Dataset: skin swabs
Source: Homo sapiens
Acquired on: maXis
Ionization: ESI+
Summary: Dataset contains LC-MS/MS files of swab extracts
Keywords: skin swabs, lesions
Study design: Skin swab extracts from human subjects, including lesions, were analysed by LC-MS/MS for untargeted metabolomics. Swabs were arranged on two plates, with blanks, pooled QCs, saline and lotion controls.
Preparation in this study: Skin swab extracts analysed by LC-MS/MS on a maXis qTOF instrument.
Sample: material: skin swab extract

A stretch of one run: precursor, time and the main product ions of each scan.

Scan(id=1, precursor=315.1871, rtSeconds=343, peaks=[(131.087, 4.6), (133.099, 2.7), (145.060, 3.1), (147.082, 3.7), (157.064, 3.1), (163.130, 2.7), (166.081, 3.9), (171.079, 11.1), (172.083, 5.4), (172.114, 3.3), (173.091, 3.1), (180.089, 2.6), (181.097, 2.9), (187.112, 100.0), (188.114, 12.9), (189.096, 2.8), (197.127, 3.1), (199.111, 14.8), (209.132, 5.1), (213.123, 10.1), (215.143, 5.5), (227.143, 10.6), (241.191, 2.9), (253.195, 4.9), (269.187, 6.0), (271.206, 15.0), (273.147, 3.0), (313.179, 3.3)])

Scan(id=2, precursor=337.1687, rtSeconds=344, peaks=[(89.075, 46.1), (121.103, 51.3), (124.112, 46.7), (151.108, 28.9), (175.078, 48.0), (199.976, 13.2), (229.191, 13.2), (245.188, 40.1), (269.098, 90.8), (271.194, 32.2), (281.016, 46.7), (281.225, 44.8), (289.221, 79.6), (291.234, 40.8), (297.208, 42.1), (300.208, 55.3), (301.256, 30.3), (305.671, 55.3), (317.207, 15.8), (318.195, 46.1), (319.147, 30.3), (319.230, 42.1), (319.305, 50.0), (320.259, 34.2), (321.245, 14.5), (326.102, 19.7), (335.225, 100.0)])

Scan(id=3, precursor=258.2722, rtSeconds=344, peaks=[(111.117, 71.8), (177.171, 100.0), (205.187, 40.3), (240.139, 51.6), (256.297, 66.1)])

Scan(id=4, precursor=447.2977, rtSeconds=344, peaks=[(98.988, 20.0), (99.046, 21.3), (109.097, 18.0), (121.042, 20.9), (135.111, 26.7), (149.157, 17.3), (159.113, 16.3), (173.136, 21.5), (176.154, 18.0), (179.115, 19.4), (187.113, 18.4), (192.064, 19.2), (207.146, 17.3), (239.055, 17.3), (301.142, 17.5), (342.191, 16.5), (352.260, 17.3), (367.064, 20.5), (369.665, 19.4), (387.196, 17.3), (387.286, 16.7), (393.274, 23.2), (405.152, 17.3), (405.214, 16.5), (429.298, 57.6), (432.880, 19.2), (444.926, 22.5), (445.311, 100.0)])

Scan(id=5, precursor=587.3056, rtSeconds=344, peaks=[(89.057, 32.1), (91.073, 32.9), (120.959, 31.7), (131.068, 33.3), (143.106, 52.5), (167.082, 37.9), (187.120, 31.2), (195.120, 30.0), (206.146, 37.1), (209.147, 30.8), (214.128, 47.1), (253.158, 28.7), (263.085, 34.6), (276.150, 33.7), (310.184, 32.1), (317.121, 35.0), (321.225, 32.9), (341.827, 37.5), (371.239, 41.3), (469.075, 34.2), (492.396, 37.9), (516.393, 36.2), (529.283, 36.7), (544.376, 36.2), (570.237, 34.6), (572.428, 30.4), (584.369, 100.0), (585.419, 31.2)])

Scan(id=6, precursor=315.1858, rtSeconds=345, peaks=[(85.099, 9.4), (95.084, 16.0), (123.122, 15.1), (147.077, 13.6), (149.069, 14.7), (171.010, 17.7), (187.110, 100.0), (188.154, 14.6), (189.087, 16.4), (199.109, 9.6), (213.139, 12.7), (241.157, 14.9), (245.082, 14.0), (253.196, 17.1), (253.213, 15.1), (255.213, 9.2), (259.220, 12.5), (269.194, 19.3), (271.174, 16.6), (271.209, 29.5), (272.218, 12.9), (287.199, 25.2), (295.231, 14.2), (298.235, 18.4), (299.145, 14.6), (299.199, 29.5), (313.183, 29.8), (313.228, 33.3)])

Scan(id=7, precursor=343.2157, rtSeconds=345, peaks=[(135.118, 10.2), (147.128, 4.0), (196.094, 4.0), (199.173, 13.1), (274.915, 7.6), (282.178, 6.3), (282.258, 8.6), (301.217, 5.8), (303.223, 7.4), (325.217, 29.9), (327.220, 8.9), (341.175, 11.1), (341.206, 100.0), (341.265, 18.8), (341.317, 2.9), (341.419, 5.5), (343.221, 54.8)])

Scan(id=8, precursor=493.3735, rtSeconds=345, peaks=[(101.058, 69.1), (107.086, 41.2), (133.087, 53.0), (157.100, 36.8), (159.118, 51.5), (181.049, 55.9), (188.065, 44.6), (189.166, 48.5), (238.198, 38.2), (255.238, 55.4), (257.135, 41.7), (276.150, 37.8), (284.201, 39.2), (286.186, 37.8), (299.262, 38.2), (329.172, 59.8), (331.203, 37.2), (375.155, 44.6), (405.163, 47.0), (413.213, 48.5), (445.353, 38.7), (450.376, 76.9), (451.384, 100.0), (456.315, 53.9), (457.370, 49.5), (473.315, 37.2), (476.354, 43.2), (490.398, 36.8)])

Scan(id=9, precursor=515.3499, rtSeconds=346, peaks=[(102.055, 56.6), (109.066, 49.5), (141.168, 52.4), (190.995, 42.5), (207.129, 34.6), (213.992, 45.3), (215.140, 42.5), (231.038, 43.9), (250.145, 44.4), (257.065, 31.3), (261.125, 40.2), (277.196, 42.1), (283.106, 39.7), (287.154, 32.2), (310.183, 40.7), (327.178, 43.9), (342.213, 43.0), (344.285, 35.0), (350.244, 39.7), (385.242, 38.8), (393.226, 32.7), (415.252, 39.2), (418.987, 30.9), (440.153, 32.7), (467.318, 36.0), (472.359, 100.0), (495.362, 30.9), (513.350, 44.4)])

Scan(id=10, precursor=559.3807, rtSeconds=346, peaks=[(89.063, 77.8), (147.119, 65.9), (175.098, 71.9), (177.106, 69.7), (178.113, 59.3), (187.111, 68.9), (189.161, 85.2), (191.094, 80.0), (193.050, 82.3), (195.059, 54.8), (207.136, 83.8), (235.127, 78.5), (239.176, 54.8), (266.162, 82.3), (291.193, 50.4), (319.224, 90.4), (375.266, 54.1), (388.240, 71.1), (400.722, 62.3), (401.220, 68.9), (406.246, 83.8), (413.224, 52.6), (442.168, 63.0), (463.771, 54.8), (490.353, 51.9), (516.386, 71.9), (541.325, 52.6), (557.425, 100.0)])

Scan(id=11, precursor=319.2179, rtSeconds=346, peaks=[(107.086, 4.3), (109.101, 6.9), (133.101, 8.8), (147.116, 14.4), (149.097, 4.3), (171.117, 6.9), (173.131, 5.0), (179.104, 6.5), (193.122, 10.4), (197.133, 4.2), (199.147, 5.7), (229.195, 5.0), (231.211, 9.8), (238.171, 4.6), (243.206, 5.7), (245.228, 4.6), (253.194, 9.0), (255.211, 46.0), (256.210, 4.7), (257.227, 4.3), (271.205, 23.7), (272.216, 4.8), (273.222, 100.0), (274.224, 30.0), (299.198, 15.3), (301.216, 30.3), (302.223, 4.9), (317.211, 38.0)])

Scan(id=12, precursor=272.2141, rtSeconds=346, peaks=[(90.034, 4.7), (90.054, 100.0), (91.056, 12.9), (93.068, 5.5), (105.069, 5.3), (125.097, 4.4), (135.121, 5.9), (137.093, 1.1), (163.153, 8.3), (175.105, 4.7), (181.161, 6.4), (189.164, 10.8), (197.010, 4.9), (212.141, 4.5), (213.162, 5.8), (217.158, 4.3), (226.166, 7.1), (236.197, 6.4), (253.191, 6.5), (256.195, 5.0), (263.068, 2.1)])
